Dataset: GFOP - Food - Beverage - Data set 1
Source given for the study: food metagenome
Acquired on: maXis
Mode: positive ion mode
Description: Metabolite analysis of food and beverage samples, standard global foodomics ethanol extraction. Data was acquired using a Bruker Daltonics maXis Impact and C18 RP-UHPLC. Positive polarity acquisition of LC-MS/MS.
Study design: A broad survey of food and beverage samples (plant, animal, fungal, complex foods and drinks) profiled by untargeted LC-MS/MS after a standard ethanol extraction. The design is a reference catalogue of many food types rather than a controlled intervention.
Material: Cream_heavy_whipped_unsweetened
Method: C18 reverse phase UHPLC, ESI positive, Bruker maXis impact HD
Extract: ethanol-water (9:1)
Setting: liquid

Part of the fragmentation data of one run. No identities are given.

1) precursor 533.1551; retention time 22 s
182.0340   10%; 191.0384   29%; 195.0879   28%; 200.0445   17%; 209.0509   4%; 242.0557   3%; 251.0619   3%; 254.0566   3%; 263.0589   20%; 272.0661   33%; 279.0386   10%; 281.0695   25%; 321.0514   11%; 332.0864   5%; 344.0864   15%; 353.0926   41%; 354.0939   3%; 362.0967   100%; 363.1008   10%; 364.0942   3%; 365.1031   3%; 381.0703   3%

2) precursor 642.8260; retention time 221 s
70.0677   6%; 127.0887   6%; 155.0838   15%; 205.0837   9%; 302.1344   100%; 303.1379   17%; 329.1675   5%; 401.1981   6%; 528.2841   8%; 602.0328   7%

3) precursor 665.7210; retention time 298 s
70.0670   10%; 86.0974   18%; 101.0708   7%; 136.0771   27%; 169.1317   11%; 183.1476   6%; 197.1283   8%; 230.1152   5%; 231.1694   26%; 232.1734   5%; 249.1594   26%; 258.1089   14%; 259.1149   5%; 277.1545   15%; 292.1282   10%; 405.2112   15%; 421.1728   8%; 510.8075   7%; 534.2587   14%; 622.0303   100%; 623.0345   13%; 654.3728   5%

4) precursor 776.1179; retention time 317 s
86.0976   25%; 120.0819   15%; 136.0727   13%; 169.1336   13%; 183.1503   24%; 191.1182   31%; 211.1448   13%; 219.1125   87%; 220.1211   10%; 231.1691   50%; 258.1108   14%; 292.1295   17%; 332.1968   100%; 333.1962   15%; 417.2830   11%; 421.1743   10%; 441.3074   12%; 445.2785   31%; 446.2834   8%; 534.2587   9%; 608.3445   9%; 711.3873   14%

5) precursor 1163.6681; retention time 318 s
219.1134   34%; 231.1666   10%; 292.1298   10%; 332.1968   100%; 333.2009   16%; 405.2140   11%; 421.1725   17%; 441.3075   35%; 445.2797   47%; 446.2844   14%; 495.2577   10%; 534.2573   10%; 580.3504   13%; 608.3419   27%; 609.3484   15%; 736.3998   15%; 865.4449   43%; 866.4435   18%; 867.4584   11%; 1151.6891   23%; 1152.6976   10%; 1163.6714   52%

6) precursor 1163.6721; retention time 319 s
191.1167   10%; 211.1450   10%; 219.1123   32%; 292.1282   11%; 332.1964   100%; 333.1993   19%; 417.2920   10%; 441.3078   30%; 445.2831   53%; 446.2818   15%; 495.2564   10%; 580.3513   9%; 608.3429   22%; 736.4056   22%; 737.3942   12%; 837.4536   12%; 865.4451   41%; 866.4484   20%; 898.5512   10%; 1151.6990   22%; 1152.7007   11%; 1163.6732   45%

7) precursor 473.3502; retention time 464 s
112.0284   11%; 121.0352   5%; 131.0031   6%; 149.0125   17%; 167.0230   7%; 211.2047   5%; 217.1277   19%; 223.0497   24%; 226.1313   6%; 267.1613   8%; 285.1736   10%; 303.1855   36%; 304.1896   10%; 321.2024   8%; 322.2261   32%; 322.7270   30%; 323.2330   8%; 359.2145   23%; 360.2152   7%; 361.2067   5%; 377.2211   18%; 473.3441   100%

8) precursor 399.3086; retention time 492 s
111.1153   3%; 175.0154   20%; 231.0787   13%; 399.3088   100%

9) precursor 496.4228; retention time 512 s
89.0600   12%; 133.0844   32%; 177.1097   6%; 283.1726   10%; 379.2849   6%; 494.4468   4%; 494.5172   6%; 494.5674   100%

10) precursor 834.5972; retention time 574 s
146.9816   8%; 184.0734   100%; 185.0779   10%; 236.2391   33%; 264.2657   8%; 423.3016   7%; 474.4600   6%; 492.4824   19%; 493.4792   14%; 772.4967   8%; 780.5466   5%; 816.5811   6%; 834.5878   9%

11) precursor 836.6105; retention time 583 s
146.9807   5%; 184.0724   63%; 185.0723   6%; 238.2538   9%; 256.2655   36%; 257.2721   3%; 274.2732   14%; 284.2987   3%; 476.4830   5%; 494.4946   100%; 495.4354   3%; 495.4977   33%; 496.5027   9%; 512.5053   70%; 513.5078   29%; 514.5181   5%; 721.4828   3%; 780.5522   4%; 834.5955   7%

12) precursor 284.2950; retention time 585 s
84.0806   3%; 192.8710   3%; 228.8947   7%; 266.2818   14%; 267.2825   4%; 284.2930   100%

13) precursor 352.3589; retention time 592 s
83.0723   8%; 100.0768   24%; 320.3341   5%; 352.3564   100%

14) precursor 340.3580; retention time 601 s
86.0957   1%; 88.0767   14%; 89.0798   1%; 124.9994   3%; 184.0734   8%; 236.2372   5%; 237.2422   1%; 256.2693   1%; 264.2674   1%; 270.3130   1%; 271.3163   1%; 338.3410   5%; 340.3577   100%

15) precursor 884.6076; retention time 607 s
184.0735   1%; 264.2730   1%; 722.5630   1%; 882.5075   1%; 884.6070   100%

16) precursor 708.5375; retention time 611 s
184.0741   20%; 203.0523   2%; 313.2732   3%; 387.2879   3%; 388.2780   2%; 571.4799   7%; 572.4728   2%; 708.5401   100%

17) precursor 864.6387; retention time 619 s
184.0755   12%; 188.0956   5%; 190.9015   5%; 195.0874   7%; 200.1995   14%; 218.2116   9%; 284.2928   16%; 302.3027   8%; 504.5053   6%; 522.5249   100%; 523.5292   37%; 524.5271   8%; 540.5312   74%; 541.5370   37%; 542.5391   10%; 561.4816   7%; 597.4896   5%; 623.5086   6%

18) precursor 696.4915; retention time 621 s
86.0982   5%; 184.0733   73%; 203.0541   5%; 252.2692   12%; 264.2688   100%; 265.2693   10%; 282.2812   15%; 335.2576   19%; 336.2622   5%; 361.2739   7%; 362.2557   7%; 502.4969   12%; 514.4598   10%; 520.5112   23%; 521.5024   5%; 559.4764   6%; 575.5077   7%; 597.4880   5%; 598.4860   9%; 599.4987   11%; 638.4594   6%; 682.5618   16%

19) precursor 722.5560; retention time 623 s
109.1025   1%; 184.0737   9%; 190.9012   1%; 493.3456   1%; 540.4750   2%; 578.5198   3%; 585.4891   5%; 586.4796   1%; 601.5185   1%; 719.4602   1%; 722.5545   100%

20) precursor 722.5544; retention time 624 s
184.0724   36%; 540.4782   6%; 578.5217   7%; 585.4818   9%; 586.4961   5%; 621.4923   3%; 664.4662   5%; 719.4697   5%; 720.4617   3%; 722.5542   100%

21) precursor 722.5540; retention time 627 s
184.0727   3%; 585.4933   1%; 722.5541   100%

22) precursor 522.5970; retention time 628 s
252.2699   3%; 264.2359   2%; 264.2678   25%; 265.2722   4%; 282.2817   6%; 381.3175   3%; 519.3631   3%; 520.3710   4%; 520.5831   3%; 522.5978   100%

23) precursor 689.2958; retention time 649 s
184.0720   4%; 195.0880   20%; 293.1742   3%; 299.2231   4%; 321.2083   3%; 327.2533   4%; 349.2361   3%; 355.2817   2%; 411.3468   8%; 412.3462   3%; 433.3293   7%; 521.3813   100%; 522.3846   37%; 523.3874   7%; 547.4714   9%; 548.4672   4%

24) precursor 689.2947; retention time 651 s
184.0757   3%; 195.0868   18%; 265.1388   3%; 271.1901   4%; 293.1748   4%; 355.2874   3%; 377.2684   2%; 411.3488   10%; 412.3529   3%; 433.3271   4%; 521.3811   100%; 522.3848   33%; 523.3915   5%; 547.4732   12%; 548.4741   5%

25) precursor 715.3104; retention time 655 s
97.1037   2%; 195.0887   19%; 243.1591   6%; 263.2380   2%; 265.1387   2%; 319.1867   3%; 409.3290   5%; 437.3630   7%; 459.3451   3%; 536.5381   3%; 547.3972   100%; 548.4019   41%; 549.4001   7%; 550.4135   2%; 573.4889   54%; 574.4924   17%; 575.4995   2%; 577.5172   2%; 617.4515   2%

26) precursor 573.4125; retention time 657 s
127.1131   4%; 271.1904   19%; 293.1712   7%; 407.3119   9%; 463.3856   15%; 464.3825   7%; 485.3633   8%; 573.4114   100%

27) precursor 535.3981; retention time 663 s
271.1912   7%; 282.2791   10%; 285.2085   8%; 299.2215   8%; 321.2043   5%; 336.8016   5%; 341.2688   4%; 365.1081   5%; 369.2994   5%; 381.7904   4%; 425.3623   13%; 426.7951   5%; 533.4193   5%; 535.3966   100%

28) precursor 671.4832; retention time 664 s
184.0741   7%; 317.2090   17%; 319.2257   4%; 337.2705   7%; 355.2831   8%; 356.2907   4%; 443.2751   9%; 561.4564   4%; 583.4325   6%; 584.4303   4%; 669.4666   3%; 671.4858   100%

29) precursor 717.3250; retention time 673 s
195.0892   9%; 299.2227   4%; 321.2014   3%; 327.2527   4%; 349.2379   3%; 355.2843   3%; 383.3203   3%; 411.3471   6%; 433.3326   4%; 549.4134   100%; 550.4164   31%; 551.4183   6%; 573.4894   19%; 574.4911   11%; 575.4944   2%

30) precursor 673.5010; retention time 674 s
121.1028   5%; 184.0750   10%; 293.2137   4%; 299.2187   3%; 319.2276   8%; 321.2339   4%; 337.2745   4%; 338.2750   3%; 355.2856   3%; 383.3039   2%; 391.2413   3%; 419.2868   3%; 473.3225   5%; 535.4678   4%; 549.4149   7%; 550.4135   4%; 558.4375   2%; 563.4773   3%; 585.4452   6%; 671.4808   4%; 671.5411   2%; 673.5012   100%

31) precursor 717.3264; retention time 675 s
195.0887   12%; 271.1897   4%; 293.1721   3%; 299.2210   3%; 321.2057   3%; 411.3464   8%; 412.3517   4%; 433.3293   7%; 461.3673   2%; 549.4125   100%; 550.4168   39%; 551.4227   6%; 573.4882   28%; 574.4914   11%; 575.4935   4%

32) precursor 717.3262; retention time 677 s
195.0872   25%; 271.1922   3%; 299.2239   3%; 321.2013   3%; 355.2869   3%; 439.3796   6%; 461.3622   3%; 549.4122   100%; 550.4156   35%; 551.4258   6%; 573.4907   17%; 574.4932   7%; 575.4900   2%

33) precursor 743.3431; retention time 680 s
95.0870   2%; 109.1034   2%; 175.1463   2%; 195.0877   14%; 236.2358   5%; 271.1947   4%; 293.1652   3%; 337.2690   2%; 465.3961   5%; 487.3793   4%; 575.4292   100%; 576.4303   34%; 577.4376   9%; 599.5040   34%; 600.5060   20%; 601.5170   6%

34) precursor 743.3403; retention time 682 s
195.0872   9%; 236.2352   6%; 271.1925   3%; 293.1762   2%; 319.1937   3%; 383.3129   2%; 405.2994   3%; 465.3961   6%; 488.3733   3%; 575.4284   100%; 576.4310   36%; 577.4330   7%; 599.5018   48%; 600.5071   25%; 601.5159   7%; 741.5245   2%

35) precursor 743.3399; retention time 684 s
184.0741   5%; 195.0860   6%; 263.2401   9%; 265.2526   10%; 306.2828   5%; 331.1846   5%; 465.3937   4%; 575.4318   43%; 576.4338   23%; 599.5038   100%; 600.5049   45%; 601.4421   9%; 601.4988   12%; 602.4417   5%; 740.5126   8%; 741.5199   8%

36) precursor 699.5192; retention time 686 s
184.0705   3%; 291.1918   5%; 293.2115   4%; 317.2128   8%; 319.2223   5%; 383.3119   3%; 409.3417   3%; 417.2586   5%; 471.3066   4%; 535.4348   13%; 561.4512   17%; 562.4491   7%; 563.4358   5%; 611.4601   5%; 612.4637   3%; 613.4846   3%; 628.4674   3%; 699.5178   100%

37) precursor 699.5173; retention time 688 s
291.1913   9%; 293.2057   5%; 317.2084   11%; 331.2650   4%; 383.3167   5%; 417.2626   3%; 561.4498   13%; 562.4547   5%; 563.4316   10%; 564.4343   5%; 611.4639   6%; 613.4782   4%; 628.4619   6%; 697.4954   3%; 699.5161   100%

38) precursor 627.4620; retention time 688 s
183.1742   5%; 327.2527   22%; 349.2361   7%; 405.3047   9%; 427.2854   13%; 517.4207   15%; 518.4210   5%; 539.4102   7%; 540.4073   6%; 561.4518   30%; 562.4451   6%; 563.4307   8%; 624.0349   19%; 627.4611   100%

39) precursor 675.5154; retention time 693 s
184.0732   5%; 293.2080   11%; 321.2364   10%; 383.3142   5%; 447.3097   6%; 535.4749   4%; 559.4343   8%; 560.4404   3%; 587.4651   4%; 672.4835   3%; 672.6254   12%; 673.4358   3%; 673.4983   16%; 673.6366   4%; 675.5167   100%

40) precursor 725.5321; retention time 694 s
289.1791   5%; 317.2069   22%; 319.2263   8%; 409.3333   11%; 443.2782   9%; 444.2778   5%; 563.4249   10%; 587.4625   6%; 589.4383   8%; 637.4704   6%; 638.4867   5%; 723.5165   6%; 725.5313   100%

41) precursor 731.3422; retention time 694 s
303.2336   6%; 561.4548   6%; 563.4279   100%; 564.4303   32%; 589.4387   6%; 675.5168   5%; 727.5510   13%; 728.5515   25%; 729.5516   13%

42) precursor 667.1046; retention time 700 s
383.3199   13%; 397.2989   6%; 417.2438   5%; 423.2617   7%; 565.4787   15%; 651.4249   5%; 651.7673   5%; 652.0958   8%; 667.1011   100%

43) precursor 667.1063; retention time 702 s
550.4579   10%; 667.1076   100%

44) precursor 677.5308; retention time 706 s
184.0728   3%; 265.1744   7%; 293.2088   13%; 295.2261   3%; 321.2371   3%; 383.3159   6%; 399.2948   3%; 405.3011   4%; 411.3512   3%; 419.2800   3%; 421.2966   3%; 495.2643   6%; 551.3264   8%; 552.3179   3%; 587.4709   3%; 588.4642   3%; 589.4757   5%; 607.3940   13%; 608.3868   3%; 663.4573   5%; 675.5172   100%; 677.5330   64%

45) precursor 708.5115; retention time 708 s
439.2038   10%; 440.2015   3%; 495.2652   67%; 496.2684   21%; 497.2765   5%; 551.3291   92%; 552.3314   37%; 553.3297   7%; 577.4471   5%; 607.3914   100%; 608.3944   43%; 609.3986   9%; 663.4541   87%; 664.4572   47%; 665.4579   9%; 705.5551   4%; 708.5155   2%

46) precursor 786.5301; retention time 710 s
123.0878   7%; 124.0866   100%; 125.0844   30%; 184.0716   6%; 236.2389   10%; 495.2661   7%; 551.3246   7%; 552.3261   5%; 588.5822   5%; 607.3888   12%; 608.3975   9%; 663.4510   10%; 664.4604   5%

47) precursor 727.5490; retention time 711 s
319.2226   9%; 320.2284   3%; 321.2388   3%; 407.3173   2%; 409.3293   3%; 445.2924   6%; 447.3133   5%; 601.5045   2%; 603.4539   3%; 639.4968   8%; 685.4349   100%; 686.4382   42%; 687.4420   9%; 688.4529   2%; 725.5273   2%; 727.5493   79%

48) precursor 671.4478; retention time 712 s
299.2264   3%; 382.3019   3%; 431.3221   5%; 493.4284   8%; 494.4395   3%; 515.4118   4%; 603.4594   100%; 604.4623   41%; 605.4681   10%; 669.9350   3%

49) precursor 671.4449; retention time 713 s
132.9868   5%; 293.2136   7%; 299.2259   4%; 383.3166   9%; 493.4247   10%; 565.4867   4%; 587.4692   7%; 603.4591   100%; 604.4627   39%; 605.4639   6%; 669.4294   4%

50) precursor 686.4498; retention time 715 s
80.9473   5%; 307.2192   5%; 433.2948   5%; 452.2743   6%; 601.4829   11%; 604.4673   5%; 629.4769   28%; 630.4811   12%; 671.1143   7%; 683.4371   10%; 686.4492   100%

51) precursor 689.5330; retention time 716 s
80.9479   7%; 293.2085   4%; 307.2259   5%; 321.2384   5%; 447.3108   5%; 601.4804   13%; 603.4438   6%; 629.4792   14%; 630.4833   7%; 686.1189   36%; 686.4509   69%; 686.7963   50%; 687.1294   48%; 687.4606   29%; 687.8016   10%; 689.5319   100%

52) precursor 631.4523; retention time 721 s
90.9787   3%; 115.9634   4%; 285.2459   5%; 327.2508   6%; 563.4653   100%; 564.4692   35%; 565.4711   8%; 629.4792   17%

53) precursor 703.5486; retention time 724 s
135.0041   4%; 293.2114   4%; 294.2097   2%; 321.2426   10%; 322.2462   3%; 383.3141   5%; 475.3402   4%; 503.3846   3%; 531.4149   3%; 559.4203   2%; 565.4672   2%; 587.4639   5%; 588.4653   3%; 690.4613   3%; 701.5353   18%; 703.5490   100%

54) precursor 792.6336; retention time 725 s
90.9775   3%; 115.9677   3%; 226.9532   5%; 264.2652   3%; 655.4897   8%; 792.6320   100%

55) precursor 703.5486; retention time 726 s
135.0050   2%; 293.2097   7%; 321.2388   12%; 383.3143   2%; 411.3456   2%; 447.3152   2%; 475.2880   2%; 475.3396   7%; 476.3414   2%; 565.4688   1%; 587.4612   4%; 588.4716   4%; 589.4882   2%; 598.4925   1%; 615.4811   2%; 649.5016   2%; 650.5147   1%; 700.5421   1%; 701.5325   12%; 703.5497   100%

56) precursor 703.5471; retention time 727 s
293.2124   12%; 294.2173   2%; 321.2406   9%; 322.2447   2%; 383.3173   3%; 411.3463   3%; 417.2451   2%; 447.3085   5%; 448.3092   2%; 475.3403   7%; 476.3405   2%; 477.3487   2%; 481.8094   2%; 503.3776   2%; 559.4340   2%; 587.4647   7%; 588.4614   4%; 615.4973   2%; 690.1343   2%; 690.4607   3%; 701.5352   8%; 703.5466   100%

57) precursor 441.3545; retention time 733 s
438.5049   42%; 439.5094   24%; 441.3536   100%

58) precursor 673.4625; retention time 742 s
90.9789   6%; 327.2520   4%; 328.2614   3%; 349.2334   3%; 355.2825   5%; 405.3040   4%; 411.3498   5%; 439.3816   6%; 467.4166   8%; 495.4389   7%; 517.4221   3%; 603.5010   9%; 605.4755   100%; 606.4778   42%; 607.4844   8%; 670.5125   7%; 671.5152   3%

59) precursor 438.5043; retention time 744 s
437.4826   4%; 438.5044   100%

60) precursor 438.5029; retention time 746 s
436.4897   5%; 438.5028   100%
